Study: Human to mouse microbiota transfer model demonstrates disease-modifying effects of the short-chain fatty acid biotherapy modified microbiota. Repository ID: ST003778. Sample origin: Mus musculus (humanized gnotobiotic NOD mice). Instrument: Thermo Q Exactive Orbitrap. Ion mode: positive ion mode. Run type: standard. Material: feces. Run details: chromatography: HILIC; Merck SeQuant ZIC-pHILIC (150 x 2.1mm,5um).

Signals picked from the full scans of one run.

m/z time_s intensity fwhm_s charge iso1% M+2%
116.071 447 4.4e5 12 - - -
300.205 452 6.5e5 188 - - -
97.991 452 5.3e5 67 - - -
140.082 457 6.6e5 5 - - -
121.040 457 5.7e5 16 - - -
139.051 460 9.0e5 18 1 10 -
170.023 465 1.6e7 17 1 5 33
318.900 465 4.7e5 81 - - -
202.181 468 8.3e5 23 1 13 -
116.071 469 4.8e5 14 - - -
134.081 470 1.9e6 13 1 6 -
135.044 475 4.9e6 4 1 8 -
112.087 475 1.5e6 4 - - -
341.764 475 9.0e5 898 - - -
475.326 475 8.2e5 4 1 25 -
154.098 475 7.2e5 4 - - -
117.066 475 5.8e5 5 - - -
137.082 475 5.2e5 5 - - -
156.077 475 4.6e5 6 - - -
167.093 475 4.5e5 4 - - -
220.170 475 4.4e5 46 1 25 -
151.097 475 4.2e5 4 - - -
128.082 475 4.2e5 4 - - -
103.050 485 5.5e5 11 - - -
232.155 487 5.4e5 14 1 17 -
234.078 488 7.7e6 19 - - -
687.186 489 8.3e6 9 1 32 7
521.134 489 6.4e5 9 1 23 -
167.057 490 2.3e7 14 1 7 -
211.021 490 2.8e6 16 1 8 -
295.003 490 5.9e5 18 - - -
189.039 491 2.6e6 19 - - -
235.081 491 6.1e5 19 - - -
250.052 492 1.2e6 21 1 10 28
400.126 492 4.8e5 15 - - -
205.013 493 8.2e5 20 - - -
116.071 494 5.7e5 15 - - -
165.055 513 4.4e6 15 1 9 -
147.044 513 2.0e6 14 1 10 -
298.115 533 5.0e5 16 1 17 -
